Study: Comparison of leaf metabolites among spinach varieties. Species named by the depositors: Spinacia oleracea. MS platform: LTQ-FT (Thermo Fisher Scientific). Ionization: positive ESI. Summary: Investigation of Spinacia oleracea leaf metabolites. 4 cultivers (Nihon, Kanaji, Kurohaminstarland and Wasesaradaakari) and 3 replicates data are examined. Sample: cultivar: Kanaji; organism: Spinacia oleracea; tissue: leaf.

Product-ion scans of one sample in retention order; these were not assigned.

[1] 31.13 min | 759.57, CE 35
strong (>30%): 597.38 661.24 726.96
medium (5-30%): 281.27 301.29 429.94 478.47 479.37 497.54 502.87 503.82 576.34 596.31 609.24 636.44 637.48 641.97 686.31 712.81 741.38 742.12
weak (<5%): 487.27 710.97

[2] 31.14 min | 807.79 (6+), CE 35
strong (>30%): 759.92 919.10 1012.89
medium (5-30%): 602.78 676.56 685.28 696.64 733.04 741.91 742.77 767.39 787.95 838.20 840.75 847.00 900.41 903.33 904.09 956.68 1120.80
weak (<5%): 628.87 686.04 790.40 842.18 843.04 869.00 894.26 899.79 906.40 907.27 963.14 987.53 988.30 1014.25 1120.15 1482.83

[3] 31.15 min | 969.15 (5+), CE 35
strong (>30%): 685.33 741.85 1120.32 1121.36
medium (5-30%): 290.43 676.17 724.49 734.53 867.23 924.21 949.49 950.60 951.44 1123.09 1158.26 1168.77 1349.12 1482.91 1518.73
weak (<5%): 631.39 732.83 840.75 841.86 953.83 1208.40 1257.70

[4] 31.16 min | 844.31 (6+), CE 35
strong (>30%): 814.39 895.31 991.77 1085.65
medium (5-30%): 619.58 676.78 685.58 696.50 733.50 734.45 742.00 791.14 815.28 877.81 891.03 903.02 903.71 923.57 951.77 972.52 973.30 993.09 1072.37 1123.35 1193.31 1369.67
weak (<5%): 628.65 715.22 716.11 728.31 742.95 798.63 952.67 988.01 1029.74 1482.63

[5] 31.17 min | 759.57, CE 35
strong (>30%): 467.62 478.52 479.61 496.21 497.50 502.32 503.43 507.28 511.19 570.06 597.31 605.54 617.48 654.68 664.42 701.89 727.29 742.46 745.69 747.65
medium (5-30%): 308.24 338.67 351.12 383.05 443.29 522.49 545.29 552.94 566.57 576.32 578.38 636.14 641.64 673.11 706.77 717.36

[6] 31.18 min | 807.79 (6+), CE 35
strong (>30%): 759.85 918.86 1012.79
medium (5-30%): 602.67 685.48 733.30 741.80 742.47 767.15 790.54 840.65 846.94 848.14 868.95 899.93 903.29 903.93 919.54 956.56 1050.50 1120.57
weak (<5%): 572.60 619.71 635.02 658.79 676.46 696.24 761.57 768.11 838.07 906.69 925.12 963.40 1072.85 1121.42 1482.64

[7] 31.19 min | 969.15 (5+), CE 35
strong (>30%): 1120.45
medium (5-30%): 289.36 620.57 647.87 724.04 741.82 950.91 1121.17 1123.19 1158.63 1185.56 1195.97 1196.90 1282.64
weak (<5%): 386.15 441.61 442.35 685.21 827.22 841.06 1025.54 1518.33

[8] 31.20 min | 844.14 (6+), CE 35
strong (>30%): 742.04 814.48 895.17 991.80 1085.31 1086.01
medium (5-30%): 628.94 676.41 677.45 685.22 724.91 733.02 790.53 797.16 877.72 895.88 903.20 904.27 910.93 923.42 951.62 972.51 973.17 1029.18 1072.21 1073.33 1123.24 1193.42
weak (<5%): 634.36 642.09 715.06 733.88 823.79 872.22 1369.74 1483.67

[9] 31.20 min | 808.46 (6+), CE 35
strong (>30%): 760.03 919.22 1013.12
medium (5-30%): 603.18 629.11 685.53 733.04 741.97 767.72 790.62 838.19 840.64 841.26 843.15 846.82 847.51 869.02 900.19 903.59 904.49 957.11 987.67 1012.39 1050.65 1051.43 1120.80 1482.65
weak (<5%): 696.66 718.45 733.94 743.05 755.62 767.11 848.47 920.42 963.26

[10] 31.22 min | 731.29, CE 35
strong (>30%): 699.17
medium (5-30%): 576.12 608.08 655.15 681.17
weak (<5%): 595.17 613.25

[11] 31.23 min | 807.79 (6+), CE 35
strong (>30%): 759.95 919.17 1012.86
medium (5-30%): 602.62 676.24 685.34 696.42 732.90 733.57 741.94 767.34 840.67 842.68 847.10 847.86 900.00 903.66 1013.71 1050.82 1120.65 1482.78
weak (<5%): 598.96 628.89 717.86 790.25 791.20 837.81 868.69 889.44 904.43 957.09 963.33 987.72 1006.82 1072.51 1088.23

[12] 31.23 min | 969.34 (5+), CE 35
strong (>30%): 1120.41
medium (5-30%): 611.95 732.70 742.10 940.75 942.66 996.57 1121.08 1158.12 1195.72 1378.78 1471.56 1519.33
weak (<5%): 308.28 484.57 685.31 688.31 691.77 728.37 742.88 753.49 905.04 924.95 928.15 1050.34 1122.13 1196.94 1470.93 1684.16

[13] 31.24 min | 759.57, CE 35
strong (>30%): 241.21 459.58 470.44 478.33 496.50 497.52 502.17 530.13 575.39 587.91 740.63 741.34
medium (5-30%): 345.04 355.14 491.42 520.37 555.05 580.70 597.53 624.51 635.97 661.44 700.23 716.13

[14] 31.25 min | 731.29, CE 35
strong (>30%): 699.18
medium (5-30%): 576.20 608.12 655.11 681.25
weak (<5%): 563.13 595.17 613.16 645.11

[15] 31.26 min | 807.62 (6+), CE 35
strong (>30%): 759.86 918.93 1012.92
medium (5-30%): 602.74 628.61 685.34 733.06 742.08 767.29 780.31 788.15 837.94 840.77 842.68 846.94 869.11 899.90 903.48 904.46 919.66 956.85 963.34 987.35 987.95 1050.75 1120.60
weak (<5%): 676.36 696.46 715.37 718.22 718.97 733.74 761.32 790.56 947.52 1072.94

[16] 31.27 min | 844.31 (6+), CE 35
strong (>30%): 741.99 814.48 991.73 1085.56
medium (5-30%): 527.94 676.50 685.51 715.50 790.90 877.78 894.97 895.60 896.68 903.19 904.17 910.75 923.28 947.36 951.67 952.45 972.84 992.51 1007.45 1030.09 1072.42 1193.43 1482.76
weak (<5%): 628.92 689.32 725.75 732.82 742.78 771.00 987.41 1123.62 1483.70

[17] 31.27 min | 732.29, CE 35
strong (>30%): 700.10
medium (5-30%): 577.24 609.16 656.31
weak (<5%): 608.15 614.30 682.05

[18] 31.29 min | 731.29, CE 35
strong (>30%): 699.11
medium (5-30%): 576.17 608.13 655.18 681.17
weak (<5%): 564.30 595.17 613.15

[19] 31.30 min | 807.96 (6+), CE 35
strong (>30%): 759.98 919.37 1012.93
medium (5-30%): 602.55 685.31 685.95 733.31 741.97 767.21 788.21 790.60 838.25 840.65 843.12 846.99 847.93 868.92 899.60 900.49 903.45 904.34 918.69 987.43 1050.46 1072.77 1120.40 1121.01
weak (<5%): 603.19 696.26 697.28 734.47 742.87 761.44 886.54 907.18 1007.21

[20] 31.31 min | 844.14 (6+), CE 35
strong (>30%): 741.78 814.49 895.37 991.71 1085.62
medium (5-30%): 602.64 629.20 676.39 677.24 685.41 733.02 733.84 742.38 790.45 877.80 894.77 896.16 903.44 904.24 910.69 923.79 951.71 972.72 987.57 992.46 1015.85 1072.36 1073.26 1086.40 1193.31
weak (<5%): 677.88 730.12 947.37 952.64 1029.63 1482.75

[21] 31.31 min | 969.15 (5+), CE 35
strong (>30%): 658.10 677.85 712.95 940.24 1120.32 1134.13
medium (5-30%): 724.17 733.28 836.47 971.04 1122.74

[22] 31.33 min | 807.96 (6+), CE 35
strong (>30%): 759.89 918.98 1012.84
medium (5-30%): 602.93 676.49 685.22 696.32 715.37 733.04 741.77 742.43 755.27 760.89 767.12 840.67 847.04 848.02 869.09 900.03 903.31 904.17 963.23 987.62 1120.38 1482.86
weak (<5%): 565.29 628.62 658.89 788.00 837.94 842.39 920.06 1013.58 1072.75 1088.01 1121.10

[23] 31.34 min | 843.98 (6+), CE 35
strong (>30%): 741.89 814.33 895.18 991.72 1085.50
medium (5-30%): 602.87 676.45 685.53 790.65 877.10 903.66 910.81 923.53 951.64 973.24 1072.24 1193.50
weak (<5%): 475.38 628.83 641.22 677.46 716.18 723.92 791.33 797.46 810.13 815.07 877.78 891.17 899.84 952.67 987.51 1073.00 1128.73 1160.55 1370.78

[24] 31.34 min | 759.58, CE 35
strong (>30%): 503.28 597.50
medium (5-30%): 247.25 282.21 334.39 365.40 443.27 449.26 478.08 478.71 497.04 502.31 504.42 556.25 575.66 585.40 596.20 598.74 647.36 668.50 689.38 727.77 741.31
weak (<5%): 281.17 349.44 359.36 444.30 570.99 659.41 661.04

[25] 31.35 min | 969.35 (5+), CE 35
strong (>30%): 1120.49
medium (5-30%): 514.06 619.91 705.26 727.13 742.44 810.56 1158.44 1482.29
weak (<5%): 527.59 677.11 720.05 728.32 840.78 908.99 1140.22 1243.87 1684.39

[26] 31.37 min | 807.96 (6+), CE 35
strong (>30%): 759.94 919.12 1012.89
medium (5-30%): 602.80 628.88 676.91 685.31 696.63 733.12 741.89 767.45 788.25 838.04 840.69 846.75 847.51 900.06 903.58 987.39 1050.50 1120.77
weak (<5%): 604.99 685.99 706.32 715.54 790.28 842.37 894.65 897.52 904.60 956.55 988.11 1072.32 1088.31 1120.11 1482.73

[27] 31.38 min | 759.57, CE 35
strong (>30%): 478.08 496.08 502.32 503.39 740.96
medium (5-30%): 281.22 341.09 342.15 430.04 486.39 497.24 499.18 504.04 521.15 585.22 669.10 712.92 714.93
weak (<5%): 563.64 570.18

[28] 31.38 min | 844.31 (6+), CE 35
strong (>30%): 814.52 895.42 991.84 1085.72
medium (5-30%): 628.91 685.49 715.07 732.95 733.86 741.74 742.40 790.60 791.44 877.68 894.76 903.58 910.83 923.69 951.75 972.73 973.35 992.62 1072.46 1193.72
weak (<5%): 602.87 662.67 676.42 677.44 678.21 696.54 878.46 896.09 904.59 987.77 1015.68 1193.11

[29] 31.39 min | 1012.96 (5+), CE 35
strong (>30%): 1193.64
medium (5-30%): 733.22 741.95 895.46 1085.75 1161.24 1194.46 1231.45 1269.10
weak (<5%): 528.20 685.47 686.13 706.52 742.66 833.11 1158.91 1195.58 1197.86 1482.74

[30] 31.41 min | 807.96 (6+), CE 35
strong (>30%): 759.86 918.95 1012.91
medium (5-30%): 602.44 685.21 686.03 732.92 741.70 742.34 767.92 780.47 790.51 840.62 842.45 846.99 900.05 903.52 904.19 956.80 963.11 1006.91 1050.62 1120.39 1121.00
weak (<5%): 629.20 676.69 680.19 696.28 733.79 766.97 781.93 847.98 906.64 919.91 987.59 1072.96

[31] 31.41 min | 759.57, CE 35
strong (>30%): 265.94 346.92 472.37 478.08 479.30 485.38 487.52 497.82 502.30 520.24 525.19 553.23 561.33 597.62
medium (5-30%): 248.77 496.66 499.56 503.35 521.30 575.95 579.67 583.39 586.87 609.65

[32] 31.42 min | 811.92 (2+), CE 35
strong (>30%): 680.71 736.66 737.41
medium (5-30%): 666.25 666.89 679.95 681.43 723.12 728.55 788.84 794.06 1066.50 1067.45 1165.52 1166.60 1223.57
weak (<5%): 667.62 723.96 738.50 789.53 794.95 802.51 995.49 996.46 1065.47 1164.48 1167.54 1221.75 1222.55

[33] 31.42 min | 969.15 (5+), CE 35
strong (>30%): 1120.61
medium (5-30%): 606.39 662.84 685.28 742.51 789.84 807.12 955.88 1055.87 1056.82 1121.88 1158.09 1174.41 1195.86 1206.71 1247.02 1538.67
weak (<5%): 317.29 502.42 632.28 647.45 809.38 914.75 1445.03 1484.38 1497.27

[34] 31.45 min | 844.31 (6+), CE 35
strong (>30%): 741.87 814.38 895.18 991.78 1085.53
medium (5-30%): 527.59 634.96 685.45 729.51 732.96 790.26 877.56 903.46 910.74 923.36 951.69 972.44 1029.52 1072.66 1087.07 1192.78 1193.41
weak (<5%): 602.60 663.08 671.49 676.49 742.77 752.69 791.14 810.40 878.21 904.62 987.44 1015.55 1071.97 1123.11

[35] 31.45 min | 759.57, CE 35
strong (>30%): 496.38 502.40 503.48 589.34
medium (5-30%): 324.97 335.15 347.38 402.83 443.51 478.26 520.33 522.96 571.17 575.33 576.98 587.55 597.43 712.80 727.31 741.86
weak (<5%): 229.21 345.19

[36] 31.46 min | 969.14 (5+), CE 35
strong (>30%): 685.73 1120.47 1121.08 1158.41
medium (5-30%): 595.76 610.10 611.87 662.83 687.95 718.78 742.42 804.33 806.54 1056.58 1122.60 1123.28 1161.19 1162.43 1378.34
weak (<5%): 782.56

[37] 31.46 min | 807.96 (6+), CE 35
strong (>30%): 741.88 759.91 846.97 919.12 1012.68 1013.32
medium (5-30%): 602.72 685.34 685.94 718.40 732.81 733.85 767.41 780.39 788.13 790.54 791.37 837.95 840.84 842.52 868.95 900.03 903.33 903.98 925.37 963.10 1073.03 1120.62 1482.81 1483.74
weak (<5%): 585.73 629.41 847.98 894.68 987.39 1683.83

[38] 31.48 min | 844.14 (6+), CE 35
strong (>30%): 741.81 814.20 814.81 895.24 991.70 1085.68
medium (5-30%): 628.82 676.38 685.34 715.30 724.17 732.85 733.75 742.41 790.82 877.39 878.25 903.48 910.70 923.35 951.56 972.86 987.64 992.51 1015.57 1016.36 1029.43 1072.20 1085.03 1193.07 1193.74
weak (<5%): 619.90 641.82 947.57 1073.12 1369.42

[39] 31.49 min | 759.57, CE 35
strong (>30%): 478.25 479.36 502.27 503.22 576.46 633.77 635.33
medium (5-30%): 281.17 496.56 504.02 514.45 531.23 568.93 575.50 582.65 657.88 668.83 688.30 695.20 712.72 728.56 740.64 742.23

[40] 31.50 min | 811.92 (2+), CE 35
strong (>30%): 680.94 736.77 737.49
medium (5-30%): 666.07 666.93 680.17 723.17 728.42 788.99 794.31 1066.46 1067.47 1164.70 1165.57 1166.52 1167.51 1222.59 1223.59
weak (<5%): 308.16 439.32 456.18 724.04 727.67 788.36 793.67 802.49 995.49 996.38 1065.39 1068.39 1221.74
